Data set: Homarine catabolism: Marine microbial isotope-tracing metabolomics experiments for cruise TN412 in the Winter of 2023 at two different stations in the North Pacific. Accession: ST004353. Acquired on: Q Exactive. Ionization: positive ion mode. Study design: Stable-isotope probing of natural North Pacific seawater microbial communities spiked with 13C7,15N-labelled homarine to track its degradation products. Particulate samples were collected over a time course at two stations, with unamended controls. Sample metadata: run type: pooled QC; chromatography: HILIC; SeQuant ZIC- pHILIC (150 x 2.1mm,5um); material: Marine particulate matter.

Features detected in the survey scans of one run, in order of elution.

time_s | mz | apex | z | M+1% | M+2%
554 | 247.130 | 1.2e5 | - | - | -
554 | 182.093 | 1.2e5 | - | - | -
554 | 138.077 | 1.2e5 | - | - | -
554 | 87.092 | 1.2e5 | - | - | -
554 | 221.115 | 1.2e5 | - | - | -
554 | 129.066 | 1.1e5 | - | - | -
554 | 99.092 | 1.1e5 | - | - | -
554 | 177.077 | 1.1e5 | - | - | -
554 | 221.103 | 1.1e5 | - | - | -
554 | 85.040 | 1.1e5 | - | - | -
554 | 189.113 | 1.1e5 | - | - | -
554 | 244.119 | 1.1e5 | - | - | -
554 | 192.088 | 1.1e5 | - | - | -
554 | 223.119 | 1.0e5 | - | - | -
554 | 233.114 | 1.0e5 | - | - | -
554 | 222.098 | 1.0e5 | - | - | -
554 | 235.130 | 1.0e5 | - | - | -
554 | 144.077 | 1.0e5 | - | - | -
554 | 182.104 | 1.0e5 | - | - | -
554 | 185.103 | 1.0e5 | - | - | -
554 | 129.102 | 1.0e5 | - | - | -
554 | 224.114 | 9.7e4 | - | - | -
554 | 229.120 | 9.7e4 | - | - | -
554 | 231.135 | 9.7e4 | - | - | -
554 | 158.092 | 9.6e4 | - | - | -
554 | 150.077 | 9.6e4 | - | - | -
554 | 236.114 | 9.2e4 | - | - | -
554 | 273.146 | 8.9e4 | - | - | -
554 | 251.125 | 8.9e4 | - | - | -
554 | 246.135 | 8.8e4 | - | - | -
554 | 210.099 | 8.7e4 | - | - | -
554 | 136.051 | 8.5e4 | - | - | -
554 | 250.130 | 8.4e4 | - | - | -
554 | 69.045 | 8.4e4 | - | - | -
554 | 129.077 | 8.3e4 | - | - | -
554 | 107.061 | 8.3e4 | - | - | -
554 | 174.078 | 8.1e4 | - | - | -
554 | 121.076 | 8.1e4 | - | - | -
554 | 166.109 | 8.1e4 | - | - | -
554 | 199.119 | 8.0e4 | - | - | -
554 | 138.055 | 7.9e4 | - | - | -
554 | 219.135 | 7.9e4 | - | - | -
554 | 173.103 | 7.9e4 | - | - | -
554 | 88.051 | 7.8e4 | - | - | -
554 | 204.088 | 7.6e4 | - | - | -
554 | 162.077 | 7.6e4 | - | - | -
554 | 219.124 | 7.5e4 | - | - | -
554 | 217.108 | 7.5e4 | - | - | -
554 | 226.130 | 7.2e4 | - | - | -
554 | 258.146 | 7.0e4 | - | - | -
554 | 248.114 | 6.9e4 | - | - | -
554 | 145.072 | 6.9e4 | - | - | -
554 | 245.115 | 6.9e4 | - | - | -
554 | 206.140 | 6.8e4 | - | - | -
554 | 94.066 | 6.8e4 | - | - | -
554 | 262.130 | 6.8e4 | - | - | -
554 | 103.051 | 6.6e4 | - | - | -
554 | 198.099 | 6.5e4 | - | - | -
554 | 241.119 | 6.3e4 | - | - | -
554 | 260.126 | 6.1e4 | - | - | -
554 | 261.146 | 6.0e4 | - | - | -
554 | 72.045 | 6.0e4 | - | - | -
554 | 127.062 | 5.8e4 | - | - | -
554 | 191.104 | 5.8e4 | - | - | -
554 | 243.135 | 5.7e4 | - | - | -
554 | 230.140 | 5.6e4 | - | - | -
554 | 215.103 | 5.5e4 | - | - | -
554 | 181.072 | 5.5e4 | - | - | -
554 | 203.093 | 5.3e4 | - | - | -
554 | 171.077 | 4.6e4 | - | - | -
554 | 169.072 | 4.6e4 | - | - | -
554 | 234.098 | 4.6e4 | - | - | -
554 | 180.077 | 4.5e4 | - | - | -
554 | 249.146 | 4.4e4 | - | - | -
554 | 227.104 | 4.2e4 | - | - | -
554 | 82.066 | 4.1e4 | - | - | -
554 | 153.066 | 4.1e4 | - | - | -
554 | 105.067 | 4.1e4 | - | - | -
554 | 239.149 | 3.4e4 | - | - | -
554 | 168.102 | 3.3e4 | - | - | -
555 | 339.264 | 4.5e4 | - | - | -
555 | 368.098 | 3.4e4 | - | - | -
556 | 100.025 | 3.1e5 | - | - | -
556 | 166.072 | 2.4e5 | - | - | -
556 | 277.089 | 2.1e5 | - | - | -
556 | 239.985 | 4.3e4 | - | - | -
556 | 290.269 | 3.6e4 | - | - | -
556 | 155.982 | 3.6e4 | - | - | -
556 | 102.055 | 3.2e4 | - | - | -
557 | 213.094 | 6.3e4 | - | - | -
557 | 259.148 | 4.2e4 | - | - | -
558 | 72.081 | 2.7e5 | - | - | -
558 | 237.987 | 9.3e4 | - | - | -
558 | 228.134 | 6.3e4 | - | - | -
558 | 270.148 | 6.2e4 | - | - | -
558 | 221.023 | 5.8e4 | - | - | -
558 | 179.997 | 5.2e4 | - | - | -
559 | 182.032 | 8.6e4 | - | - | -
560 | 199.041 | 6.4e4 | - | - | -
560 | 272.134 | 4.7e4 | - | - | -
